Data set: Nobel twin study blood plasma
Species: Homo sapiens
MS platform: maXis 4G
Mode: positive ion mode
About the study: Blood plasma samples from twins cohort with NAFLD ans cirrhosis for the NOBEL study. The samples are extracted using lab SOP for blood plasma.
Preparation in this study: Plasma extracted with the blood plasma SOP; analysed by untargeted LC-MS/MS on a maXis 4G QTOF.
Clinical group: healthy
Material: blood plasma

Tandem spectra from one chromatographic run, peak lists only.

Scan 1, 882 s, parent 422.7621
strong (>30%): 367.1947
medium (5-30%): 86.0947 163.0157 295.1461 331.2169 343.1866 368.2024 385.2043 422.7606
weak (<5%): 124.9977 184.0746 380.2751 389.7586 398.2547

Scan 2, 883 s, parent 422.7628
strong (>30%): 367.1965 368.1971
medium (5-30%): 86.0964 123.1191 124.9999 162.9504 163.0137 170.0093 184.0739 318.9294 331.2190 343.2039 371.2727 422.7639

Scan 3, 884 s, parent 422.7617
strong (>30%): 367.1966 368.1971
medium (5-30%): 163.0133 197.0457 313.2021 331.2163 343.1940 344.0183 369.1993 371.7779 388.7907 389.7270 412.3410 422.7673

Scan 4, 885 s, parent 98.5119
strong (>30%): 87.0042 88.0056 96.0086 97.0097
medium (5-30%): 76.0181 77.9999 78.9974 87.0289
weak (<5%): 86.9479 94.0254

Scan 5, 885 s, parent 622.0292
strong (>30%): 622.0317
medium (5-30%): 227.9303 269.9375 540.0046
weak (<5%): 168.0001 225.9311 245.9383 267.9435 311.9454 351.9566 477.9792 552.0555 558.0046 605.8394

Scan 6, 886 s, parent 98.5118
strong (>30%): 77.9983 87.0036 88.0041 96.0087
medium (5-30%): 77.0159 82.9977 85.0238 86.0027 86.9832 88.0206 88.9526 96.0339 97.0101

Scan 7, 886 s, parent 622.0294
strong (>30%): 622.0275
medium (5-30%): 227.9248 274.9343 350.9452 455.9807 475.9939 539.9952
weak (<5%): 123.9930 212.9165 225.9317 246.9174 268.9359 290.9211 413.9828

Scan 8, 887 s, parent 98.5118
strong (>30%): 77.9991 87.0033 96.0089
medium (5-30%): 76.0174 79.0185 82.9995 86.0051 88.0053 97.0093
weak (<5%): 81.9413 88.0259 94.0282

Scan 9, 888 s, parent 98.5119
strong (>30%): 87.0041 96.0100
medium (5-30%): 75.0845 76.0156 77.9980 78.9980 80.0493 81.9599 81.9986 82.9944 87.9976 96.0322 97.0104
weak (<5%): 86.0047

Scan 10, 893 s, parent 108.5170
strong (>30%): 77.9982 87.0042 96.0092
medium (5-30%): 77.0019 86.0066 90.9026 95.0107 98.0183
weak (<5%): 96.0337 97.0119 97.0256 97.9329 100.0289 105.0382

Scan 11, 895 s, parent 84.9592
strong (>30%): 84.9592
medium (5-30%): 84.0799 84.9821 85.0630

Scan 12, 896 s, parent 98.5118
strong (>30%): 87.0040 96.0091
medium (5-30%): 77.9995 88.0047 96.9994
weak (<5%): 82.9951 86.0060 87.1099 89.0011 95.0128 96.0718

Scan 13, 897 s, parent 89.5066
strong (>30%): 87.0040
medium (5-30%): 77.9982 81.9364 86.0058 88.0055
weak (<5%): 79.9416 82.9953 87.1071

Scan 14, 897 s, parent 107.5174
strong (>30%): 87.0041
medium (5-30%): 77.0030 77.9991 86.0053 88.9329 89.9375 90.9489 96.0095 99.0137 99.9476 105.9344
weak (<5%): 89.0068 95.0138 97.0022

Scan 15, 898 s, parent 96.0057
strong (>30%): 87.0048 96.0086
medium (5-30%): 78.0002 78.9973 82.9973 94.0664
weak (<5%): 78.9864 81.9371 88.9526

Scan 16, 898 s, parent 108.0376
strong (>30%): 77.9989 87.0039 96.0091
medium (5-30%): 76.9996 81.9376 82.9956 86.0062 88.9326 98.0149 99.0130 105.9341
weak (<5%): 95.0129 99.9468 105.0147

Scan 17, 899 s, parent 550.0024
strong (>30%): 526.9924 538.5016 539.0007
medium (5-30%): 115.9573 133.9682 525.9950 527.4922 527.9910 529.4908 537.5059 539.4993 540.5010
weak (<5%): 517.9866 537.0050

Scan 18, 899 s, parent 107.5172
strong (>30%): 77.9987 86.0054 87.0041
medium (5-30%): 76.9999 81.9380 86.9803 88.9312 94.0150 95.0124 96.0100 99.0151 99.9477 105.0151 105.9337
